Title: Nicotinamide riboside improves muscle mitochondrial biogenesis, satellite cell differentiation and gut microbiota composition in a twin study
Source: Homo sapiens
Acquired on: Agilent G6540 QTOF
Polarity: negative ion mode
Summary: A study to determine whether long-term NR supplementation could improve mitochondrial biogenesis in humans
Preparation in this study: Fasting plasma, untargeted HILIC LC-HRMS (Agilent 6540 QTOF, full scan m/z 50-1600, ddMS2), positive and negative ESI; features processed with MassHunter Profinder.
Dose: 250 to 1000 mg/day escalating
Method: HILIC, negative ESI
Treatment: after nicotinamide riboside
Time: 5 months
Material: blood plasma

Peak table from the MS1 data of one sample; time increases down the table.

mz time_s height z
342.995 32 1.2e3 -
837.006 32 1.1e3 -
723.004 32 1.1e3 -
949.004 32 1.0e3 -
955.009 32 8.4e2 -
398.987 33 1.2e3 -
704.995 33 1.1e3 -
330.990 33 1.0e3 -
594.995 33 1.2e3 -
897.012 33 8.4e2 -
386.990 34 1.0e3 -
833.009 34 9.3e2 -
304.996 34 8.5e2 -
538.997 35 1.1e3 -
728.996 35 1.0e3 -
707.006 35 9.3e2 -
733.002 35 9.3e2 -
853.001 35 8.3e2 -
969.004 35 8.0e2 -
634.995 36 9.6e2 -
499.005 37 1.2e3 -
580.995 37 1.0e3 -
624.993 37 9.3e2 -
278.989 37 9.1e2 -
246.982 37 8.4e2 -
464.996 38 1.2e3 -
474.988 38 1.0e3 -
848.995 38 8.5e2 -
1033.997 38 8.2e2 -
699.004 38 1.1e3 -
863.008 38 9.8e2 -
248.997 38 9.6e2 -
190.993 38 8.4e2 -
558.993 39 1.2e3 -
410.995 39 1.2e3 -
578.998 39 1.1e3 -
707.003 39 9.7e2 1
561.001 40 1.3e3 -
462.996 40 1.2e3 -
304.994 40 1.2e3 -
474.999 40 1.2e3 -
334.996 40 1.1e3 -
537.010 40 1.1e3 -
765.006 40 1.0e3 -
285.000 40 9.5e2 -
176.998 40 8.9e2 -
771.011 40 8.1e2 -
871.014 40 8.0e2 -
362.994 40 1.2e3 -
511.000 40 1.2e3 -
646.998 40 1.2e3 -
609.002 40 1.2e3 -
681.006 40 1.2e3 -
568.998 40 1.2e3 -
444.990 40 1.1e3 -
256.991 40 1.1e3 -
670.998 40 1.1e3 -
292.987 40 1.1e3 -
625.003 40 1.1e3 -
641.002 40 1.0e3 -
721.012 40 9.7e2 -
851.016 40 9.3e2 -
725.009 40 8.7e2 -
236.980 40 8.5e2 -
544.994 41 1.3e3 -
514.999 41 1.2e3 -
286.993 41 1.2e3 -
673.005 41 1.2e3 -
519.001 41 1.1e3 -
779.010 41 1.1e3 -
476.998 41 1.0e3 -
661.002 41 9.9e2 -
832.999 41 8.3e2 -
352.994 41 1.2e3 -
354.996 41 1.2e3 -
802.998 41 1.1e3 -
659.002 41 1.1e3 -
845.005 41 1.1e3 -
768.999 41 1.0e3 -
131.071 41 8.8e2 -
204.990 41 8.4e2 -
831.012 41 8.3e2 -
569.007 42 1.2e3 -
398.997 42 1.2e3 -
457.002 42 1.1e3 -
412.997 42 1.1e3 -
627.006 42 1.1e3 -
767.004 42 1.1e3 -
461.004 42 9.7e2 -
607.003 42 9.3e2 -
252.989 42 9.0e2 -
291.000 43 1.1e3 -
283.000 43 1.0e3 -
917.010 43 8.8e2 -
875.000 43 8.5e2 -
465.001 43 1.3e3 -
801.007 43 1.1e3 -
360.991 43 9.7e2 -
442.992 43 9.3e2 -
364.992 43 9.0e2 -
